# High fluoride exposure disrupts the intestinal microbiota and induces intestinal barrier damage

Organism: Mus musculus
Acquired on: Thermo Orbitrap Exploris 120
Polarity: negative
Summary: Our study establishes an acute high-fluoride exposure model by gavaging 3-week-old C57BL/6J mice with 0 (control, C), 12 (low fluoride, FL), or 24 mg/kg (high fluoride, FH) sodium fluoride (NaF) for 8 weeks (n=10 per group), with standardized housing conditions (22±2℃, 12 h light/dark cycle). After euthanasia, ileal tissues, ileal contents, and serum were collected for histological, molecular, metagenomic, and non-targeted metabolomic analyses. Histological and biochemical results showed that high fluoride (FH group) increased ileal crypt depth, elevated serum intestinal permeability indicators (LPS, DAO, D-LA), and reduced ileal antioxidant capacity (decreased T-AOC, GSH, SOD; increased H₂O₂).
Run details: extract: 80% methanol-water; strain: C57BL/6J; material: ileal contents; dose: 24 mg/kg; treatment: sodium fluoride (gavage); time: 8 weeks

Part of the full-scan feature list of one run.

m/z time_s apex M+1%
298.8646 444 5.6e5 -
312.8646 444 4.4e5 -
366.7836 444 1.5e6 15
337.8616 444 1.1e6 -
480.7565 444 4.6e5 -
485.7916 444 3.9e5 -
322.8862 444 1.9e6 -
470.8168 444 8.6e5 -
472.8123 444 7.4e5 -
351.8666 444 6.7e5 16
324.8817 444 6.5e5 -
189.9312 444 6.3e5 -
514.7133 444 6.0e5 19
323.8719 444 5.2e5 -
384.1601 445 2.4e6 29
174.9558 445 2.2e6 -
91.0035 445 2.2e6 -
218.8531 445 1.8e6 -
174.8636 445 1.5e6 -
362.8745 445 1.4e6 29
626.2242 445 1.1e6 26
220.8487 445 6.5e5 -
486.7886 445 1.4e6 22
320.8857 445 5.6e5 -
176.8589 445 7.0e5 -
149.9942 445 5.9e5 -
246.8860 445 4.3e5 -
438.7837 446 1.3e6 20
484.7888 446 6.8e5 -
571.2885 446 6.8e5 28
174.9258 446 6.2e5 -
374.1314 446 4.0e5 -
129.9361 446 3.0e6 -
85.9464 446 4.2e5 -
121.9994 446 1.6e6 -
478.2933 446 1.5e6 -
349.8663 446 5.5e5 -
625.2262 446 4.4e5 -
364.7831 446 5.1e5 -
403.7859 446 3.9e5 -
91.0035 447 2.8e6 -
624.2238 447 1.2e6 -
501.0877 447 4.2e5 26
479.2967 447 4.0e5 -
291.8535 448 1.5e6 -
136.8914 448 1.3e6 -
494.7888 448 1.1e6 -
257.8561 448 1.2e6 -
280.6216 448 4.7e5 -
317.6401 448 4.3e5 -
118.9267 449 3.4e6 4
112.9854 449 2.6e6 -
314.7832 449 1.6e6 20
288.8583 449 1.2e6 9
462.7082 449 8.5e5 34
161.9133 449 5.7e5 -
217.8537 449 2.7e6 -
234.8195 449 2.6e6 -
416.7030 449 2.6e6 36
246.8635 449 1.7e6 -
201.8588 449 1.3e6 -
512.2682 449 1.3e6 -
214.8590 449 1.2e6 -
244.8483 449 9.7e5 -
299.7757 449 8.3e5 -
434.7135 449 7.7e5 30
236.8167 449 7.5e5 -
198.8641 449 6.0e5 -
614.2092 449 5.8e5 30
256.8458 449 5.6e5 -
414.7083 449 5.3e5 35
227.9001 449 4.6e5 -
255.7905 449 4.5e5 -
135.8946 449 4.3e5 -
261.8505 449 3.1e6 -
346.5788 449 2.3e6 42
305.1241 449 1.6e6 -
306.7492 449 8.8e5 26
253.7934 449 7.3e5 -
235.8196 449 6.6e5 -
488.6331 449 5.8e5 42
433.7053 449 5.3e5 -
341.7179 449 4.6e5 -
287.7753 449 4.4e5 -
261.7748 449 4.0e5 -
91.0035 450 3.1e6 -
280.8244 450 1.2e6 16
279.6138 450 6.3e5 30
235.8274 450 6.3e5 -
297.7326 450 5.1e5 -
219.8325 450 4.7e5 25
295.7359 450 4.2e5 -
263.7716 450 4.2e5 -
236.8345 450 4.2e5 -
259.8553 450 3.9e5 -
197.8076 450 1.9e6 -
195.8106 450 1.5e6 -
199.8046 450 9.5e5 -
153.8683 450 6.5e5 -
262.8505 450 4.2e5 -
338.5812 450 4.1e5 -
466.7939 450 9.2e5 -
407.7803 450 8.0e5 -
165.8941 450 7.7e5 -
748.0849 450 4.8e5 50
155.8653 450 4.5e5 -
436.7836 450 5.8e5 -
163.8971 451 2.4e6 -
119.9073 451 1.4e6 -
121.9044 451 4.5e5 -
287.6112 451 1.4e6 33
294.6009 451 8.7e5 -
102.9486 452 9.7e5 -
362.7830 452 7.1e5 -
656.7137 452 6.0e5 -
592.2246 452 3.9e5 38
336.8581 452 3.4e6 -
199.9964 452 1.9e6 19
305.6258 452 5.3e5 -
215.0017 452 4.6e5 -
289.6166 452 6.0e5 -
482.7884 452 5.7e5 -
369.5808 452 4.0e5 64
484.7885 452 4.0e5 -
694.1650 453 1.8e6 39
639.2984 453 5.3e5 36
616.2229 453 4.2e5 36
207.9938 453 2.4e6 18
188.9328 453 6.9e5 -
286.6034 453 8.1e5 34
308.8642 453 5.0e5 -
693.1563 453 4.7e5 -
578.2455 453 4.3e5 -
334.8629 454 4.2e5 -
75.0086 454 1.1e6 -
511.7917 454 6.6e5 -
453.7856 454 5.0e5 19
348.8585 455 4.0e5 -
326.8293 455 7.0e5 -
180.8993 455 8.8e5 -
206.9724 456 6.4e5 -
134.8650 456 4.3e5 -
132.8676 457 5.8e5 -
146.9383 458 3.2e6 -
187.8608 460 4.8e5 -
75.0086 464 1.2e6 -
75.0086 464 1.1e6 -
75.0086 470 1.2e6 -
87.0086 470 9.9e5 -
89.0243 472 2.5e6 -
89.0243 475 2.6e6 -
75.0087 479 1.3e6 -
